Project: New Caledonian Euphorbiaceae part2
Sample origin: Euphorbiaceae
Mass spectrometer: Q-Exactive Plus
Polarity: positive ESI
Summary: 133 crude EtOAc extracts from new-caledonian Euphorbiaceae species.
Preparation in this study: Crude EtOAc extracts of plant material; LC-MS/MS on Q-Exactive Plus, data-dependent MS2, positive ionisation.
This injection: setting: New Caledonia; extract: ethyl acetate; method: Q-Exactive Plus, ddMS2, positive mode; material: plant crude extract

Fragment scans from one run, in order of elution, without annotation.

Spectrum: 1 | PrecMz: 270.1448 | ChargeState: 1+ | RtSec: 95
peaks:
'84.0813','1000'
'116.0710','41'
'126.1028','85'
'152.0818','40'
'178.0975','49'
'220.1084','57'
'224.1393','73'
'238.1187','117'
'252.1343','157'
'270.1449','324'

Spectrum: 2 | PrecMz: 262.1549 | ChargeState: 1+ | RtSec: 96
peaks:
'84.0812','219'
'109.0763','499'
'110.0603','74'
'126.0914','40'
'152.0818','384'
'154.0862','610'
'155.0898','25'
'234.1599','77'
'262.1547','1000'

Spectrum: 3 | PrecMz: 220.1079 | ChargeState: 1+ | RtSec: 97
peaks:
'58.0659','54'
'64.0938','104'
'82.0657','961'
'84.0812','48'
'124.0871','119'
'126.1028','128'
'132.0811','50'
'134.9562','93'
'150.9512','68'
'159.0065','48'
'160.0758','296'
'161.0595','142'
'170.0924','186'
'175.0870','176'
'178.0857','135'
'192.9623','135'
'203.0822','75'
'220.1081','1000'

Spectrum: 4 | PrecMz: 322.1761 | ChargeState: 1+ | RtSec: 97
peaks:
'84.0813','179'
'126.1025','67'
'138.0913','1000'
'152.0816','141'
'189.0546','44'
'219.1493','175'
'238.1184','43'
'246.1599','192'
'262.1566','42'
'272.1394','60'
'276.1698','45'
'290.1495','175'
'304.1649','53'
'322.1759','656'

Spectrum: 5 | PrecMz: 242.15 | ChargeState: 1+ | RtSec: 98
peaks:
'69.0705','18'
'84.9602','80'
'99.0808','107'
'114.0663','35'
'114.0916','36'
'116.0457','40'
'126.1026','104'
'142.0972','37'
'144.1129','20'
'156.0769','31'
'162.9736','23'
'166.1340','20'
'181.9964','29'
'182.1286','19'
'195.1321','27'
'196.1444','152'
'210.1240','63'
'210.1553','20'
'214.1551','140'
'224.1392','431'
'225.1430','36'
'242.1498','1000'

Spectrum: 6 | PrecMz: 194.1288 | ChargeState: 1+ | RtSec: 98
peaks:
'69.0340','297'
'84.0812','1000'
'86.0604','134'
'109.0762','162'
'127.0865','41'
'152.1069','91'
'166.9951','55'
'194.1288','988'

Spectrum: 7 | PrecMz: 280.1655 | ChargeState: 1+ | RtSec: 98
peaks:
'84.0812','525'
'110.0966','65'
'111.0807','413'
'113.0963','165'
'126.0917','136'
'126.1026','952'
'127.0866','904'
'128.1070','157'
'149.0234','62'
'236.1755','832'
'237.1789','68'
'280.1653','1000'

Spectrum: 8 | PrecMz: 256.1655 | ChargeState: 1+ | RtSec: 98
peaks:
'84.0813','97'
'99.0808','463'
'126.1027','362'
'134.9562','293'
'142.0611','72'
'150.9510','224'
'152.9666','86'
'166.0975','574'
'178.9459','147'
'196.9565','74'
'198.1236','1000'
'199.1272','57'
'206.1288','84'
'224.1390','55'
'238.1548','188'
'256.1656','430'

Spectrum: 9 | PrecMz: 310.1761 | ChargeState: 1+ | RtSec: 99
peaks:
'84.0812','73'
'109.0762','16'
'110.0965','19'
'112.1123','27'
'126.1026','79'
'140.1066','27'
'152.1069','17'
'156.1017','26'
'178.0980','14'
'180.1018','17'
'184.0964','27'
'206.1287','62'
'208.1080','14'
'246.1596','19'
'248.1756','48'
'250.1554','18'
'264.1704','333'
'265.1739','26'
'292.1653','210'
'293.1683','17'
'310.1759','1000'

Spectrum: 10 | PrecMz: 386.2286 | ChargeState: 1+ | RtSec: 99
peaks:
'69.0340','46'
'85.0652','45'
'126.1025','59'
'142.0975','77'
'143.0703','97'
'182.1284','43'
'206.1287','26'
'208.1445','69'
'210.1235','230'
'224.1394','20'
'226.1548','223'
'228.1340','46'
'250.1550','22'
'266.1864','21'
'276.1706','22'
'294.1810','173'
'302.1705','131'
'312.1913','212'
'313.1925','18'
'342.2026','48'
'368.2182','177'
'386.2285','1000'

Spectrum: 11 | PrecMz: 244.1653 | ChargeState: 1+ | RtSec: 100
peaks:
'58.0658','368'
'84.0812','56'
'85.0652','179'
'99.0808','65'
'113.0599','105'
'114.0916','224'
'126.1026','205'
'142.0974','786'
'166.1337','100'
'174.1236','88'
'194.1286','260'
'196.1078','49'
'198.1599','1000'
'199.1636','64'
'212.1391','960'
'213.1426','74'
'226.1546','52'
'244.1656','372'

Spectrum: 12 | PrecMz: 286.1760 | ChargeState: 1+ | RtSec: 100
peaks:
'58.0658','46'
'84.0813','84'
'85.0652','323'
'113.0963','852'
'114.0914','55'
'114.0994','46'
'126.1027','103'
'128.0817','59'
'156.0770','90'
'174.0872','104'
'180.1128','275'
'182.0923','566'
'194.1284','141'
'196.1444','66'
'222.1235','1000'
'223.1266','65'
'226.1549','111'
'240.1338','510'
'254.1496','514'
'268.1087','56'
'268.1654','165'
'286.1758','644'

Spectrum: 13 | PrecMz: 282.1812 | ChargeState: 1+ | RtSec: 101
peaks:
'72.0813','57'
'85.0652','20'
'126.1026','31'
'170.1288','44'
'198.1237','480'
'199.1269','25'
'226.1184','25'
'238.1550','98'
'264.1705','185'
'282.1810','1000'

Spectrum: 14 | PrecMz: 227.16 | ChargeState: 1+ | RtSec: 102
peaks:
'84.0813','1000'
'85.0845','90'
'227.1581','100'

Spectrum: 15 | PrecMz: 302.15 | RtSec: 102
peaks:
'62.0192','122'
'84.0812','166'
'109.0761','36'
'126.1026','104'
'164.0814','43'
'166.0863','27'
'196.1449','48'
'204.1131','384'
'205.1200','60'
'232.1078','210'
'244.1084','28'
'246.1599','113'
'256.1440','40'
'257.1283','23'
'259.1310','28'
'260.1393','45'
'270.1440','27'
'274.1547','335'
'275.1572','35'
'284.1396','80'
'287.1251','57'
'302.1496','1000'

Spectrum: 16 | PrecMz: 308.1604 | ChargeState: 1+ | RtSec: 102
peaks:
'84.0812','1000'
'110.0602','68'
'154.0611','91'
'158.0838','40'
'160.0995','84'
'203.0811','44'
'204.0893','236'
'221.1158','133'
'238.1185','43'
'291.1339','55'
'308.1604','547'

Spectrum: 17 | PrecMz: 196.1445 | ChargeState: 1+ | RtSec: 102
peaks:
'84.0812','348'
'109.0762','44'
'126.1027','1000'
'196.1444','586'

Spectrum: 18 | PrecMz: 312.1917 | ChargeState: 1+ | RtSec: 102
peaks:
'69.0340','23'
'84.0813','20'
'85.0652','14'
'126.1027','56'
'127.0867','16'
'142.0974','8'
'182.1286','39'
'184.1073','14'
'210.1236','157'
'226.1544','20'
'228.1343','181'
'229.1375','11'
'236.1756','24'
'238.1190','9'
'250.1544','13'
'256.1292','9'
'266.1867','32'
'268.1651','41'
'280.1657','26'
'294.1810','110'
'295.1844','10'
'312.1916','1000'

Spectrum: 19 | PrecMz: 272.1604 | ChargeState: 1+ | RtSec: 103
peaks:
'170.0924','1000'
'222.1239','44'
'240.1342','82'
'254.1500','109'
'272.1605','252'

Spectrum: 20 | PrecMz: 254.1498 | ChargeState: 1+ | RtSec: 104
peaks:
'84.0813','311'
'85.0653','107'
'99.0809','134'
'109.0764','64'
'126.1028','1000'
'127.1062','51'
'129.0548','136'
'151.1229','52'
'178.1341','100'
'180.1132','47'
'194.1290','240'
'195.1128','43'
'208.1446','110'
'222.1239','116'
'226.1547','52'
'236.1029','98'
'254.1499','590'

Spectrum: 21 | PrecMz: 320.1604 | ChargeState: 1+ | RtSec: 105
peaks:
'133.0649','57'
'178.1339','118'
'192.1129','30'
'204.1137','28'
'205.1210','298'
'206.1276','44'
'248.1030','459'
'248.1756','671'
'249.1059','34'
'249.1786','52'
'258.1601','131'
'259.1313','27'
'260.1391','175'
'274.1549','164'
'276.1705','364'
'277.1744','31'
'284.1392','38'
'292.1652','105'
'302.1498','71'
'320.1604','1000'

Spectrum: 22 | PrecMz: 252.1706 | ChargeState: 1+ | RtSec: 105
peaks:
'84.0813','166'
'99.0808','100'
'109.0763','41'
'126.0918','155'
'126.1027','1000'
'127.0756','95'
'192.1383','174'
'234.1601','604'
'235.1633','46'
'252.1709','180'

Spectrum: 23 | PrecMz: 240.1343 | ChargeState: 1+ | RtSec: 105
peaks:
'84.0813','41'
'84.9602','207'
'85.0653','72'
'99.0808','152'
'152.0819','68'
'156.0768','1000'
'162.9736','141'
'180.9842','107'
'184.0717','41'
'222.1238','247'
'240.1343','507'

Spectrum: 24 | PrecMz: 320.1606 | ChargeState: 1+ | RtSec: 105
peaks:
'133.0649','56'
'178.1341','193'
'190.0977','44'
'192.1135','46'
'205.1211','397'
'206.1262','109'
'245.1167','48'
'248.1032','649'
'248.1758','899'
'249.1064','179'
'249.1790','281'
'258.1600','122'
'259.1342','42'
'260.1394','234'
'261.1425','76'
'274.1550','177'
'275.1585','56'
'276.1707','468'
'277.1739','145'
'292.1650','111'
'302.1498','62'
'320.1606','1000'

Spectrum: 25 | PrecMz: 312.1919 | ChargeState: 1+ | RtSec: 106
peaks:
'64.9467','25'
'69.0341','21'
'84.0815','30'
'85.0654','22'
'126.1027','54'
'155.0814','17'
'182.1287','27'
'210.1238','143'
'226.1549','20'
'228.1342','182'
'228.1567','8'
'229.1185','15'
'238.1191','8'
'256.1311','13'
'266.1864','15'
'268.1659','49'
'280.1655','60'
'294.1811','98'
'295.1842','13'
'312.1917','1000'

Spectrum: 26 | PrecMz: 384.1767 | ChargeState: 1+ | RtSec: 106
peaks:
'84.0813','133'
'126.1027','274'
'152.0818','1000'
'204.1131','104'
'384.1775','75'

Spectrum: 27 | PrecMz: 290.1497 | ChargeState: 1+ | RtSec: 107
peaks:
'84.0812','14'
'109.0762','24'
'126.1028','18'
'194.1288','28'
'204.1131','264'
'205.1161','13'
'222.1238','13'
'224.1030','14'
'244.1443','110'
'246.1599','22'
'262.1546','14'
'290.1496','1000'

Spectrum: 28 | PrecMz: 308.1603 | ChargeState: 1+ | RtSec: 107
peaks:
'58.0658','209'
'84.0449','86'
'84.0812','183'
'126.1024','110'
'138.0910','84'
'154.0606','93'
'166.0974','226'
'178.0972','65'
'192.1132','85'
'206.1286','182'
'210.0870','72'
'220.1082','312'
'221.1157','687'
'222.1191','74'
'234.1237','206'
'235.1306','146'
'236.1392','434'
'244.1443','64'
'246.1598','382'
'262.1546','107'
'290.1492','357'
'308.1597','1000'

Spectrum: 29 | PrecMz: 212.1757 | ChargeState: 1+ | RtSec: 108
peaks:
'58.0658','64'
'60.0563','130'
'64.9520','42'
'67.0549','99'
'69.0705','196'
'84.0561','64'
'84.0812','138'
'88.0763','73'
'126.1027','1000'
'144.1131','380'
'166.1341','47'
'180.1495','132'
'194.1649','45'
'199.1500','40'
'204.1131','44'
'208.1444','201'
'212.1757','636'

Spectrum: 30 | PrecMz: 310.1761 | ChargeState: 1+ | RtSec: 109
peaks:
'84.0812','89'
'85.0653','64'
'100.0508','188'
'126.1027','61'
'140.0818','59'
'180.1129','117'
'184.1080','385'
'208.1078','413'
'226.1183','809'
'227.1218','40'
'264.1702','116'
'266.1496','61'
'292.1653','124'
'310.1758','1000'

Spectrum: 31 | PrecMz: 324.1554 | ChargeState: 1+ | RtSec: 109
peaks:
'84.0814','243'
'85.0652','673'
'108.0812','215'
'109.0889','752'
'114.0913','132'
'124.0759','311'
'126.1027','277'
'127.0865','138'
'142.0972','170'
'152.1067','174'
'154.0610','278'
'170.0810','380'
'192.1129','153'
'196.1077','259'
'208.1079','200'
'236.1020','137'
'240.0976','375'
'266.1494','237'
'278.1862','187'
'280.1658','178'
'292.1652','137'
'324.1545','1000'

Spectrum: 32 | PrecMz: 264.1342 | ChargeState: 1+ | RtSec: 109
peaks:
'109.0762','164'
'111.0806','58'
'194.0923','128'
'204.1130','1000'
'205.1182','100'
'236.1391','67'
'264.1340','313'

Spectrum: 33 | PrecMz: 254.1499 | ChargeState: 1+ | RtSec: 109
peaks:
'84.0812','54'
'126.1026','130'
'180.1130','655'
'194.1288','53'
'222.1236','1000'
'223.1269','76'
'236.1392','122'
'254.1496','84'

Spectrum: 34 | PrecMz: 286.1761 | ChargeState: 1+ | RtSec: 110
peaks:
'58.0657','41'
'84.0812','109'
'99.0807','1000'
'126.1026','202'
'140.0817','104'
'194.1287','502'
'240.1338','112'
'254.1497','499'
'268.1647','46'
'269.1276','52'

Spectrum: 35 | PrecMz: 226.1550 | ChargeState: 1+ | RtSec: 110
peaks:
'58.0658','229'
'69.0340','44'
'84.0813','81'
'99.0808','145'
'127.0867','47'
'142.0975','140'
'180.1497','91'
'194.1288','824'
'195.1321','68'
'198.1600','66'
'208.1443','532'
'209.1476','44'
'226.1548','1000'

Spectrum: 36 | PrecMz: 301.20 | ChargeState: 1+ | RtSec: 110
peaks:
'85.0653','48'
'126.1026','55'
'180.1494','189'
'208.1443','1000'
'209.1477','208'

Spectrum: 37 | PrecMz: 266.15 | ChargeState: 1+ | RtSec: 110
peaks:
'109.0763','49'
'205.1167','136'
'206.1288','1000'
'207.1320','68'
'266.1498','403'

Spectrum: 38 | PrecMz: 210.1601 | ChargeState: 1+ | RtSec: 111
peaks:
'84.0812','1000'
'109.0763','58'
'127.0867','434'
'210.1600','576'

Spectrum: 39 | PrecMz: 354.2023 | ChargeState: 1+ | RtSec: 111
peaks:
'84.0812','88'
'126.1028','99'
'127.0757','125'
'192.1131','262'
'210.1235','174'
'232.1442','155'
'250.1551','273'
'252.1341','183'
'262.1551','81'
'270.1449','260'
'292.1656','334'
'293.1690','40'
'294.1811','223'
'310.1760','1000'
'311.1801','78'
'336.1920','79'
'354.2022','730'

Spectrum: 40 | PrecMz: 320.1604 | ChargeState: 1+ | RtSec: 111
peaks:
'84.0812','73'
'126.1028','74'
'133.0649','581'
'256.1436','61'
'258.1600','1000'
'259.1635','82'
'274.1550','82'
'276.1702','43'
'284.1391','254'
'302.1496','179'
'320.1603','189'

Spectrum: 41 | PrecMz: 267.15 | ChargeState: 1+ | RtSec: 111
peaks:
'109.0763','44'
'206.1288','1000'
'207.1321','254'
'267.1530','117'

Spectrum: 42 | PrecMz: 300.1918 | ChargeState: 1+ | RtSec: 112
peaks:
'85.0652','44'
'114.0915','1000'
'126.1027','172'
'129.0909','53'
'132.1019','67'
'144.1130','59'
'180.1494','120'
'208.1443','768'
'209.1476','46'
'228.1592','111'
'282.1808','70'
'300.1915','141'

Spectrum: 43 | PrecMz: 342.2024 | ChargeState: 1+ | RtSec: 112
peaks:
'79.0217','69'
'85.0651','80'
'117.0547','122'
'126.1026','177'
'142.0974','87'
'180.1132','168'
'196.1439','79'
'208.1079','547'
'226.1186','290'
'226.1543','180'
'227.1576','172'
'240.1338','164'
'256.1652','101'
'258.1448','69'
'264.1705','694'
'282.1806','70'
'284.1607','705'
'292.1649','212'
'310.1758','1000'
'311.1786','69'
'324.1913','104'
'342.2022','503'

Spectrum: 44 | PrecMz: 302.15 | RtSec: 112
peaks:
'114.0916','1000'
'115.0950','102'
'126.1027','60'
'132.1019','65'
'204.1130','77'
'228.1592','102'
'232.1076','41'
'302.1500','77'

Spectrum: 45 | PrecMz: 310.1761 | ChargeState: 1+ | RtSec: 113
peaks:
'84.0812','1000'
'114.0914','50'
'126.1025','40'
'226.1188','40'
'266.1858','123'
'292.1656','53'
'310.1760','707'

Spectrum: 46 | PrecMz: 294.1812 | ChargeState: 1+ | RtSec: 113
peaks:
'84.0812','113'
'114.0916','146'
'115.0950','33'
'126.1026','40'
'140.1071','122'
'166.0976','29'
'178.0987','31'
'194.1286','29'
'206.1310','28'
'206.1536','49'
'218.1293','36'
'234.1593','45'
'234.9881','106'
'248.1757','366'
'266.1869','44'
'276.1705','666'
'277.1735','46'
'294.1810','1000'

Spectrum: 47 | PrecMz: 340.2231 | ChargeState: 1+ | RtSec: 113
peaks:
'97.0652','61'
'142.0976','53'
'226.1549','1000'
'227.1581','55'
'294.1812','66'
'322.2124','58'
'340.2234','348'

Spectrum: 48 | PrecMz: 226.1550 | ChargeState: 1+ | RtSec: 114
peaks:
'67.0548','193'
'83.0861','112'
'84.0812','56'
'99.0808','90'
'113.0965','63'
'126.1027','106'
'142.0974','62'
'166.1339','71'
'192.1135','57'
'194.1288','724'
'195.1324','52'
'206.1288','1000'
'208.1443','160'
'226.1549','554'

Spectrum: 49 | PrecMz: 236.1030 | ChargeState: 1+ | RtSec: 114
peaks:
'84.0813','108'
'100.0760','59'
'109.0763','124'
'204.1131','400'
'206.1294','42'
'208.1445','179'
'213.9228','52'
'218.0924','1000'
'219.0959','66'

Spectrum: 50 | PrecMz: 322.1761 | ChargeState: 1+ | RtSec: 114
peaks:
'84.0812','185'
'109.0763','244'
'126.1024','59'
'138.0913','46'
'152.0818','360'
'154.0862','146'
'169.0860','52'
'234.1596','81'
'262.1548','1000'
'263.1575','85'
'322.1759','687'

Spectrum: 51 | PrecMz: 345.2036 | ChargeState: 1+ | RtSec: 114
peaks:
'60.0563','41'
'84.0812','51'
'126.1026','226'
'140.0817','73'
'152.0816','28'
'166.0972','25'
'192.1134','26'
'194.1286','156'
'206.1286','386'
'219.1249','22'
'220.1082','58'
'246.1599','66'
'258.1599','69'
'259.1919','25'
'260.1748','24'
'275.1862','26'
'286.1542','44'
'302.1973','283'
'317.2086','34'
'327.1924','34'
'328.1747','21'
'345.2031','1000'

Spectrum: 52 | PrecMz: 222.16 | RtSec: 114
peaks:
'99.0808','69'
'150.1026','139'
'176.1181','1000'
'177.1215','54'
'191.1416','395'
'206.1286','56'
'222.1600','217'

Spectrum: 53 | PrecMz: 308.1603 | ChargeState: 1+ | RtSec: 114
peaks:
'110.0967','82'
'138.0913','44'
'154.0611','128'
'178.0973','184'
'180.1131','1000'
'190.1338','42'
'206.0923','72'
'208.1445','48'
'221.1159','90'
'224.1028','122'
'242.1286','81'
'244.1438','58'
'246.1234','65'
'260.1396','53'
'264.1704','365'
'290.1503','60'
'308.1603','361'

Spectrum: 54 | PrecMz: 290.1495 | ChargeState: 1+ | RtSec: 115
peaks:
'84.0813','75'
'110.0603','42'
'126.1027','46'
'216.1491','46'
'220.1081','536'
'244.1444','1000'
'245.1477','76'
'246.1603','68'
'290.1496','343'

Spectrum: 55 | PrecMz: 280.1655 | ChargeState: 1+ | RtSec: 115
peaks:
'84.0812','168'
'109.0763','45'
'126.1026','165'
'149.0232','118'
'152.0818','52'
'154.0972','56'
'178.0977','124'
'192.1502','75'
'196.1082','71'
'204.1132','36'
'205.1213','34'
'208.1447','54'
'218.1648','36'
'220.1443','417'
'222.1228','45'
'234.1597','73'
'238.1547','79'
'252.1704','62'
'262.1549','689'
'263.1576','55'
'280.1653','1000'

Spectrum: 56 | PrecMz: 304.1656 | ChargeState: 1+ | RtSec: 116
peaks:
'84.0813','90'
'109.0762','17'
'110.0603','18'
'126.1027','19'
'133.0647','25'
'180.0766','32'
'192.1134','16'
'194.0925','48'
'204.1132','201'
'205.1204','34'
'206.1291','20'
'232.1079','72'
'234.1235','19'
'244.1453','16'
'248.1760','25'
'258.1599','134'
'268.1445','20'
'271.1302','21'
'276.1706','98'
'286.1548','185'
'287.1593','22'
'304.1654','1000'

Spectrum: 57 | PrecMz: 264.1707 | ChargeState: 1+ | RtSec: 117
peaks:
'84.0812','43'
'109.0762','18'
'110.0967','22'
'111.0807','22'
'113.0963','26'
'128.1070','37'
'138.1025','35'
'166.0974','417'
'167.1014','19'
'190.1338','26'
'206.1287','171'
'218.1288','57'
'218.1638','22'
'220.1442','32'
'236.1755','151'
'246.1600','247'
'247.1631','26'
'264.1704','1000'

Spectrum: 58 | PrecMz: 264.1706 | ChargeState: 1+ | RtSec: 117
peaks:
'84.0812','56'
'110.0967','27'
'111.0807','28'
'113.0964','36'
'128.1071','41'
'138.1026','52'
'166.0975','477'
'167.1014','62'
'206.1287','204'
'207.1322','37'
'218.1649','19'
'236.1756','168'
'237.1791','44'
'246.1600','236'
'247.1633','67'
'264.1705','1000'

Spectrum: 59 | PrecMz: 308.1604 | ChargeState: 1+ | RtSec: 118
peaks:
'110.0967','80'
'126.1027','74'
'138.0914','61'
'154.0611','129'
'178.0974','174'
'180.1131','1000'
'206.0925','77'
'221.1157','76'
'224.1030','129'
'264.1705','368'
'290.1502','48'
'308.1608','260'

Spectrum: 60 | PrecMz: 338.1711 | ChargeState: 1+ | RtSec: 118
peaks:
'84.0813','304'
'99.0808','75'
'114.0918','59'
'126.1025','71'
'127.0753','72'
'166.0976','312'
'192.1136','56'
'194.0925','156'
'208.1086','137'
'208.1340','56'
'212.1030','483'
'220.1080','51'
'226.1552','71'
'258.1602','160'
'264.1336','89'
'274.1549','101'
'276.1705','262'
'292.1658','283'
'294.1819','72'
'306.1447','191'
'320.1612','64'
'338.1716','1000'

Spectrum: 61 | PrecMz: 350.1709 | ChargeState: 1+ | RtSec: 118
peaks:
'63.8858','134'
'84.0812','165'
'109.0648','46'
'109.0762','71'
'126.1026','67'
'152.0823','80'
'178.0975','305'
'180.0768','85'
'183.0653','221'
'192.0769','122'
'206.1287','47'
'210.0873','1000'
'211.0904','50'
'224.1036','78'
'240.0976','198'
'262.1550','101'
'276.1709','83'
'289.1731','47'
'290.1498','979'
'291.1531','81'
'332.1592','89'
'350.1703','791'

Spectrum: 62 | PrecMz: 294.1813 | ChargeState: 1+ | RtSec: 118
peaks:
'84.0813','150'
'109.0762','43'
'110.0603','63'
'126.1027','233'
'140.1071','44'
'166.0975','75'
'180.0768','108'
'206.0925','199'
'210.1232','42'
'234.1600','253'
'234.9881','94'
'236.1391','97'
'248.1761','57'
'266.1856','70'
'276.1705','1000'
'277.1740','82'
'294.1811','954'

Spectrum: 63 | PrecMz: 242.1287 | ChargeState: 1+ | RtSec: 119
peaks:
'67.0547','37'
'84.0812','32'
'84.9602','17'
'85.0846','18'
'126.1025','18'
'148.0869','26'
'161.0708','7'
'162.9735','6'
'176.0817','53'
'181.9964','6'
'197.1074','6'
'214.1333','9'
'225.1021','105'
'226.1065','8'
'227.1052','14'
'242.1285','1000'
